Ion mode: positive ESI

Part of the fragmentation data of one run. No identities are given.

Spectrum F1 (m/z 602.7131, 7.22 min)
602.708   999
601.043   116
133.083   64
166.090   52
599.411   48
600.704   48
177.112   47
89.059   38
344.249   33
232.128   31
146.093   29
199.124   28
188.104   28
144.074   27
600.412   23
377.215   21
107.072   20
600.480   20
210.118   20
595.380   19
254.154   18
85.099   16

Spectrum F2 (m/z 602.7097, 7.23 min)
602.707   999
601.042   103
133.084   88
89.058   85
188.102   67
177.112   62
600.702   38
221.138   37
144.076   31
166.090   29
232.126   22
377.204   22
366.264   21
322.247   21
600.409   20
85.100   19
595.718   19
210.116   19
117.088   18
599.399   18
155.100   17
595.382   17

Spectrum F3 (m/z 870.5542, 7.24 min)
870.554   999
868.578   119
868.076   103
867.599   52
446.336   48
283.261   46
89.058   31
177.112   26
133.087   15
265.168   14
117.089   13
85.104   13
424.361   11
144.078   11
141.165   9
418.348   8
866.833   8
867.505   8
377.222   8
243.152   8
463.252   7
221.134   7

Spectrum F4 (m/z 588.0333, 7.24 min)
588.031   999
586.376   97
89.059   83
133.085   68
177.112   62
188.104   49
580.699   47
584.887   40
166.091   39
581.038   37
586.029   33
210.115   33
124.080   30
581.374   25
221.136   23
232.128   22
377.212   21
111.116   20
144.078   20
586.439   18
155.097   17
585.408   17

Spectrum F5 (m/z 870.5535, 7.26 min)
870.554   999
868.579   139
867.600   115
868.072   92
867.537   47
283.264   38
446.337   29
89.059   24
177.110   15
838.556   14
838.048   13
866.596   12
265.168   12
837.567   12
831.465   9
221.143   9
133.090   9
117.090   9
833.496   8
859.709   8
860.062   8
474.294   8

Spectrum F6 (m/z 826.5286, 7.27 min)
826.526   999
824.551   172
824.049   131
823.574   40
133.086   19
283.264   18
177.113   16
89.058   13
815.532   10
243.147   9
794.023   9
265.164   8
117.090   7
793.524   7
816.039   7

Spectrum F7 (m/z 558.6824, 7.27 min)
558.681   999
89.060   94
133.084   92
177.111   66
166.088   60
188.101   58
210.116   57
557.015   52
556.681   51
232.131   44
555.387   36
85.098   29
551.358   29
144.074   28
377.205   21
221.135   21
333.187   19
556.388   19
124.080   18
421.245   18
309.279   18
276.148   17

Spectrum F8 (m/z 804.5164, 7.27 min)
804.514   999
802.034   125
802.538   124
283.262   35
133.085   32
177.111   22
89.059   21
801.516   20
284.265   15
221.132   12
265.161   9
313.309   9
309.184   8
243.153   8
311.252   6
314.310   6
188.102   6
357.339   5
771.527   5

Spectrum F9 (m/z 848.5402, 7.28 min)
848.539   999
846.062   110
846.561   102
283.261   60
89.058   45
177.114   33
133.081   18
816.537   15
816.045   14
284.260   14
815.540   13
837.563   12
805.011   12
845.533   12
333.192   11
424.359   11
595.325   10
243.150   8
771.469   8
845.966   8
846.996   8
547.437   7

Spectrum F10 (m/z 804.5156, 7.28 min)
804.514   999
802.036   164
802.540   161
133.085   27
221.138   22
283.264   22
89.059   18
177.110   17
772.019   14
771.510   13
801.517   12
243.148   11
794.031   9
199.125   9
793.513   8
313.313   8
309.185   7

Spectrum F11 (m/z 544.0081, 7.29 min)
544.005   999
89.058   139
133.086   95
542.002   85
542.334   74
177.111   60
144.077   48
210.117   47
188.100   41
166.091   37
541.413   36
541.356   30
102.065   29
178.116   28
232.132   27
124.081   26
221.136   25
540.857   23
146.097   23
461.936   23
542.414   21
254.142   20

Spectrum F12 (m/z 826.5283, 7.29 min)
826.526   999
824.557   125
823.576   124
824.048   76
283.265   34
133.086   31
89.057   26
177.113   20
221.138   17
284.262   13
419.328   11
265.160   11
822.560   10
794.015   10
333.187   10
782.992   9
794.528   9
99.118   9
397.345   8
793.519   8
298.164   7
334.187   7

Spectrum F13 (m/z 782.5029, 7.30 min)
782.500   999
780.022   124
780.526   106
779.549   42
89.059   29
283.261   24
133.085   23
177.112   18
221.138   14
772.005   12
117.090   10
750.005   9
199.125   8
265.165   8
419.330   7
243.148   7
144.074   7
232.133   7
357.341   6
771.504   6
333.183   5

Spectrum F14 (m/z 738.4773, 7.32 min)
738.474   999
735.996   120
736.498   94
283.262   51
735.524   47
133.085   35
89.059   29
177.111   23
221.136   18
243.150   16
265.163   14
199.123   14
727.983   12
727.475   9
131.076   8
124.080   7
333.191   7
313.314   7
728.484   6
353.220   6
284.264   6
626.371   6

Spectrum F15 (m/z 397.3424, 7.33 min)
397.342   999
131.080   998
114.054   387
132.083   51
113.070   42

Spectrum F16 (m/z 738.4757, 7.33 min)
738.475   999
735.994   118
736.500   106
735.523   46
131.080   44
283.263   43
369.310   34
133.085   31
89.058   23
177.112   21
727.481   17
221.138   15
727.989   9
199.126   8
243.153   7
705.969   6
313.307   6
333.184   6
155.098   6
309.192   6
284.261   6
377.215   6

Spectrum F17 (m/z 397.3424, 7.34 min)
131.080   999
397.342   973
114.054   317
132.083   45

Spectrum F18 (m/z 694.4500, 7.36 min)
694.448   999
691.969   112
692.470   90
283.261   59
691.499   50
177.110   38
133.084   33
89.059   33
221.137   23
683.453   18
199.124   16
683.958   15
265.166   11
243.150   10
284.263   10
357.338   9
313.311   8
377.211   7
188.101   7
117.090   6
309.191   6
155.097   6

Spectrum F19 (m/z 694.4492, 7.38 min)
694.448   999
691.969   123
692.471   90
177.111   45
133.084   44
691.497   32
221.137   29
89.059   29
283.264   26
683.455   19
199.124   18
313.307   18
661.443   15
691.441   15
117.089   13
265.162   12
243.150   11
683.964   10
155.098   10
254.141   9
188.103   8
232.130   7

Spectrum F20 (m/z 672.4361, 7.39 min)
672.434   999
669.954   114
670.458   82
133.084   57
283.263   47
177.111   44
89.059   40
221.136   39
243.152   23
661.445   16
661.945   15
210.116   12
265.163   11
117.090   11
669.422   10
199.122   10
313.309   10
155.096   9
639.430   9
144.076   9
639.936   8
284.269   8

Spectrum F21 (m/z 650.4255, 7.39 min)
650.422   999
647.941   69
648.450   58
283.262   50
89.058   49
647.471   41
133.085   40
177.111   31
221.138   31
647.415   24
155.098   16
639.931   15
639.432   13
243.151   13
265.164   11
254.142   9
117.090   9
124.079   9
199.125   8
284.267   7
87.043   7
102.067   7

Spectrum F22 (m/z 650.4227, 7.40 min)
650.422   999
647.944   98
648.447   71
133.085   45
177.111   44
89.059   41
647.467   37
283.262   32
221.140   24
639.935   23
647.408   23
639.427   22
265.164   20
199.123   19
243.150   12
313.311   11
232.129   11
357.339   10
254.143   9
188.102   9
85.100   8
617.414   8

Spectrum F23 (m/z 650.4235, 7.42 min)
650.422   999
647.944   74
648.447   59
133.085   52
89.059   52
647.469   51
177.111   43
221.138   28
647.413   24
265.163   20
639.435   19
199.125   13
283.263   13
639.936   12
313.311   12
617.918   11
617.418   11
243.151   11
210.114   10
232.131   9
309.191   8
85.099   8

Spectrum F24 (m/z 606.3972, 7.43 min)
606.395   999
603.917   72
133.085   66
177.111   57
604.417   50
89.059   47
603.445   35
595.407   33
595.907   28
155.098   24
199.125   22
221.138   21
283.262   21
603.385   19
243.152   17
265.162   11
313.309   10
483.276   10
188.103   10
166.090   9
134.088   9
596.403   8

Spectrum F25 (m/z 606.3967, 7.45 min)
606.396   999
133.085   53
603.919   49
89.058   48
604.420   47
177.111   42
603.441   32
595.404   28
221.136   19
595.907   19
603.386   15
254.143   14
155.097   14
313.308   11
178.116   11
199.124   11
283.264   10
210.114   10
117.090   9
232.131   8
87.043   8
573.390   8

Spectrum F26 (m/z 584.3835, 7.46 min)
584.383   999
133.085   53
177.111   50
581.904   47
89.058   45
582.404   44
573.392   30
573.894   26
221.138   23
243.152   17
199.126   16
283.262   16
581.374   16
155.098   14
265.165   13
188.102   11
254.142   11
313.309   10
232.129   9
117.090   9
166.089   9
210.115   8

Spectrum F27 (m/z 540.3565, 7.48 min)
540.356   999
177.111   58
89.059   50
133.085   48
538.457   29
221.139   27
529.866   25
199.125   24
155.099   24
537.876   23
529.366   23
538.382   17
232.130   15
417.238   14
254.143   13
537.349   12
265.165   10
85.100   8
537.419   7
210.117   7
188.102   7
530.369   7

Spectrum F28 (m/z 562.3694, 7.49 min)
562.368   999
133.085   59
89.059   54
177.111   51
559.891   45
560.392   30
551.381   24
551.880   21
439.251   18
232.128   18
155.098   12
221.140   12
559.427   11
85.100   11
199.124   10
87.042   10
254.143   10
283.264   9
309.275   8
243.151   8
417.232   7
80.054   7

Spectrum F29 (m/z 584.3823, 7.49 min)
584.382   999
133.085   38
582.405   32
581.905   31
89.059   29
177.113   28
573.386   27
221.138   27
155.097   13
581.371   11
574.396   10
188.099   9
573.899   9
232.127   9
461.258   9
166.090   8
276.158   7
254.143   6
265.163   6
344.259   6
131.070   6

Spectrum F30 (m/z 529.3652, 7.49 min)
89.059   999
133.085   915
526.378   615
177.113   594
166.089   584
188.103   582
210.117   506
417.238   458
232.126   453
377.215   391
527.383   376
144.073   308
322.242   263
526.839   260
526.342   215
344.258   196
527.341   172
254.141   169
333.187   169
526.307   169
117.090   157
289.158   152

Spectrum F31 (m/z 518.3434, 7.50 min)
518.343   999
133.085   54
177.112   49
89.059   48
221.137   22
515.391   21
155.098   20
507.852   20
199.125   19
507.349   15
210.115   13
395.223   12
166.090   12
516.394   12
146.094   11
515.862   10
232.130   10
516.365   9
144.075   9
188.104   9
243.153   8
178.114   8

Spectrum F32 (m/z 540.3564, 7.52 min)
540.355   999
538.456   44
89.058   44
133.086   39
177.112   36
529.868   26
537.870   25
538.376   24
529.364   20
221.138   18
155.096   13
237.155   13
102.068   13
144.076   12
254.139   11
417.741   11
210.117   10
166.088   10
199.125   9
188.100   8
417.238   8
537.421   8

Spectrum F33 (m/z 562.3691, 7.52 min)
562.370   999
560.389   43
89.058   39
177.111   33
309.276   33
551.381   31
559.891   26
133.085   21
551.874   17
559.365   14
232.128   14
221.136   12
439.255   11
188.100   11
344.264   11
144.072   10
265.162   8
254.141   8
529.365   8
310.274   8
166.089   7
117.086   6

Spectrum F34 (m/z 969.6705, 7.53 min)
969.671   999
965.719   18
966.725   10
967.686   8
523.364   7

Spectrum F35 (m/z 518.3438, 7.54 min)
518.342   999
89.058   67
177.113   62
133.085   54
395.227   32
166.091   19
309.277   19
87.045   18
507.352   15
515.340   15
515.395   15
516.365   15
85.100   14
254.145   13
507.860   12
188.103   12
515.841   10
199.124   9
210.111   9
124.081   9
310.284   8
144.076   8

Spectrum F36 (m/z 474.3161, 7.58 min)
474.318   999
133.085   78
89.058   50
177.111   35
85.100   32
124.078   32
155.099   31
144.076   24
463.836   21
232.132   16
351.196   14
309.278   13
472.353   12
199.131   12
472.434   12
221.141   11
313.273   11
463.325   11
125.133   10
188.098   10
178.121   10
427.357   10

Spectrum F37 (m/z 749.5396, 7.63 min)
749.539   999
745.590   7

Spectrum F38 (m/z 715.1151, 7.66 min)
715.114   999
713.463   237
713.132   227
707.790   65
133.085   52
177.111   46
89.059   42
707.461   38
166.089   37
713.528   35
712.435   28
711.524   25
521.384   24
199.074   24
551.297   23
232.134   22
314.238   22
711.479   22
408.259   22
659.448   22
377.211   21
103.080   20

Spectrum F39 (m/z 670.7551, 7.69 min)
670.753   999
669.108   125
133.084   106
89.058   51
663.766   42
668.510   40
177.109   39
221.135   33
667.424   30
663.432   30
265.140   28
188.105   26
166.086   26
117.090   23
377.210   23
85.100   22
144.075   19
210.122   19
254.144   18
668.930   18
189.112   18
668.776   18

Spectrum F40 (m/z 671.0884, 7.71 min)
671.087   999
669.437   182
669.099   106
133.085   63
177.109   56
89.059   30
188.103   26
336.253   22
166.092   21
254.143   19
669.347   18
144.079   18
333.188   17
397.221   16
199.125   16
663.418   16
407.111   15
393.269   15
663.769   15

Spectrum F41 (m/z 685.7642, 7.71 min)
685.763   999
684.113   111
683.776   107
683.522   94
89.060   88
133.084   67
177.110   36
313.312   35
221.138   35
188.100   29
144.075   28
682.487   27
232.125   23
289.162   21
338.849   21
678.098   21
166.088   21
459.284   20
678.762   20
473.334   18
254.141   17
375.200   17

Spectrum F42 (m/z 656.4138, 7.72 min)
656.411   999
654.760   145
654.426   139
89.059   86
133.084   49
177.111   47
639.510   35
232.130   33
653.434   33
166.089   24
653.474   23
648.749   23
144.076   21
258.153   21
649.093   20
188.101   19
117.087   17
254.144   17
141.165   17
210.117   16
653.526   16
377.212   16

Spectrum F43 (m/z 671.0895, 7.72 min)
671.090   999
669.442   192
669.104   115
133.084   50
177.110   44
89.058   39
668.508   37
663.429   27
656.076   26
656.423   26
124.079   25
663.769   24
188.098   22
85.101   21
668.127   20
166.087   20
232.129   20
336.262   19
613.349   18
210.120   18
280.153   17
377.222   17

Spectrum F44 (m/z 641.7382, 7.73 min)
641.737   999
639.745   122
640.087   101
133.084   85
89.058   49
177.113   44
639.507   39
210.119   31
221.132   26
188.105   26
634.075   24
166.089   22
634.744   21
639.461   20
235.791   20
232.127   18
254.139   18
314.243   18
634.415   17
377.218   17
243.138   15
102.068   15

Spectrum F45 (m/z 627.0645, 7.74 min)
627.062   999
625.071   109
625.405   89
624.033   76
133.084   70
177.110   53
89.057   43
188.102   38
619.737   36
144.076   35
380.283   26
166.089   26
254.141   26
265.157   25
439.362   24
221.139   21
624.712   19
624.745   18
358.273   17
155.097   16
377.212   16
620.069   16

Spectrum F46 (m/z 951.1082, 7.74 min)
951.108   999
948.132   72
948.634   66
949.135   47
177.112   23
947.596   22
166.087   20
918.099   19
918.600   17
227.204   16
917.582   16
221.141   15
102.067   14
175.094   14
949.601   13
928.582   11
117.063   10
133.085   10
311.295   10
824.496   10
948.723   9
707.444   9

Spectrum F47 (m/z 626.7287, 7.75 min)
626.727   999
625.070   100
89.058   71
623.032   70
133.086   53
177.110   49
624.034   41
619.402   40
254.142   32
619.734   30
188.102   27
232.127   23
623.422   23
210.118   20
221.141   17
535.307   16
117.089   16
166.088   15
276.160   14
358.270   13
199.123   13
377.220   13

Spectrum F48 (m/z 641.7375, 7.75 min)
641.737   999
639.749   133
640.084   123
177.112   73
133.084   73
89.058   54
188.100   38
166.088   33
634.072   33
639.460   31
210.114   31
144.077   31
358.271   28
639.397   26
232.131   22
221.133   21
254.141   20
134.087   19
117.089   18
336.758   18
333.186   17
638.453   17

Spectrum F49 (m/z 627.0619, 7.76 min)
627.062   999
625.068   107
624.035   95
133.084   72
625.404   62
89.059   55
177.111   54
166.092   43
144.075   37
619.409   35
210.116   31
221.118   28
619.737   27
623.035   23
221.136   22
188.103   22
623.417   21
624.426   20
232.127   17
324.185   17
85.101   16
624.475   16

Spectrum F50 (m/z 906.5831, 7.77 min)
906.581   999
904.605   84
904.104   71
177.109   24
133.087   23
89.058   19
903.562   14
873.594   12
221.141   12
166.089   9
267.171   8
265.162   7
227.199   6
146.093   6
333.185   6
875.084   6
902.662   6
97.098   5
902.603   5
902.986   5
904.228   5
188.103   5

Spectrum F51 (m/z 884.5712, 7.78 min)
884.570   999
882.591   82
882.089   69
880.604   28
881.604   24
133.085   17
177.111   15
89.058   10
102.066   9
851.566   8
111.123   6
385.369   6

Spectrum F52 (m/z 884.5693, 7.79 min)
884.569   999
880.607   157
882.595   109
882.093   85
881.615   76
89.059   23
133.085   17
852.057   13
851.566   11
177.111   11
879.601   8
85.101   7
507.275   6

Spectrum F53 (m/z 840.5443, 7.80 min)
840.541   999
838.065   130
838.566   126
836.578   70
837.586   31
89.059   26
133.085   22
221.139   15
177.111   15
265.163   13
243.150   10
341.339   9
829.554   8
808.055   7
117.090   7
830.052   6
199.126   6
353.211   6
309.191   6

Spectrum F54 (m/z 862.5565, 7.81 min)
862.556   999
860.077   108
860.577   103
89.058   24
311.297   14
829.547   13
177.107   11
859.541   8
830.056   8
851.561   8
221.137   7
377.214   7
133.084   7
852.072   6
831.066   6
265.158   5

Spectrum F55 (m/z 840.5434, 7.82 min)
840.542   999
836.579   148
838.567   135
838.062   131
837.583   71
89.058   25
177.113   22
133.085   16
221.136   14
807.538   13
341.339   11
808.038   9
265.161   8
829.547   8
835.578   8
808.540   7
309.193   7
830.557   6

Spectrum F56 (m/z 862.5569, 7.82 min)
862.556   999
860.581   107
860.076   92
829.554   27
133.084   24
177.109   16
830.052   16
311.293   13
312.302   13
830.552   13
859.547   12
89.059   12
265.163   11
221.138   10
227.196   9
818.521   7
166.086   7
243.151   6
309.187   6
297.320   6
117.088   6
85.105   6

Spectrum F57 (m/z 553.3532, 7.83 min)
553.349   999
133.085   164
89.059   117
177.112   81
166.090   68
144.077   56
396.362   48
210.115   42
188.102   36
551.688   34
155.098   30
546.029   25
232.128   25
314.244   25
199.124   24
97.100   23
254.139   23
85.100   20
358.269   19
377.214   19
190.122   18
551.390   18

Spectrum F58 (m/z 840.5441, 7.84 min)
840.543   999
836.581   241
838.567   125
838.065   114
837.588   109
133.085   25
807.542   20
177.113   18
89.060   17
808.040   17
117.089   15
221.138   10
808.541   10

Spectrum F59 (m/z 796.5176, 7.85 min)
796.516   999
792.554   139
794.541   135
794.038   127
793.557   81
177.111   31
133.085   26
89.058   20
221.138   14
786.028   10
243.150   10
785.529   10
265.164   8
763.518   8
764.012   8
341.345   7
117.090   6
309.191   6
764.516   6

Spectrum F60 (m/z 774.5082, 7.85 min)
774.503   999
772.024   85
772.528   82
133.084   40
177.112   31
89.059   20
311.295   17
221.134   17
265.161   14
312.297   13
243.152   13
117.088   9
763.515   9
341.345   8
199.125   8
764.005   7
309.190   6
287.180   6
385.367   6
87.045   5

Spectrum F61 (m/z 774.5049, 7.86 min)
774.503   999
772.527   138
772.024   127
177.110   29
133.084   28
221.137   21
89.059   20
243.153   11
265.165   11
117.089   10
764.015   10
199.124   9
155.098   8
341.341   8
741.496   8
742.003   7
312.295   7
763.512   6
771.508   6

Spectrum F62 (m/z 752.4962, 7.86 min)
752.490   999
748.526   175
749.529   122
750.517   106
750.012   84
133.085   56
89.059   53
177.111   49
221.137   29
265.164   27
199.126   15
117.089   15
243.150   15
87.043   11
385.372   9
741.995   9
102.067   9
741.498   9
626.379   8
144.073   8
155.099   8
287.179   7

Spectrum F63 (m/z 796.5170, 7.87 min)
796.516   999
792.553   190
793.556   109
794.542   106
794.039   99
89.058   32
133.084   27
177.111   19
763.513   17
764.014   14
221.139   11
243.152   9
144.077   9
199.126   9
764.519   8
265.163   8
309.190   8
785.527   8
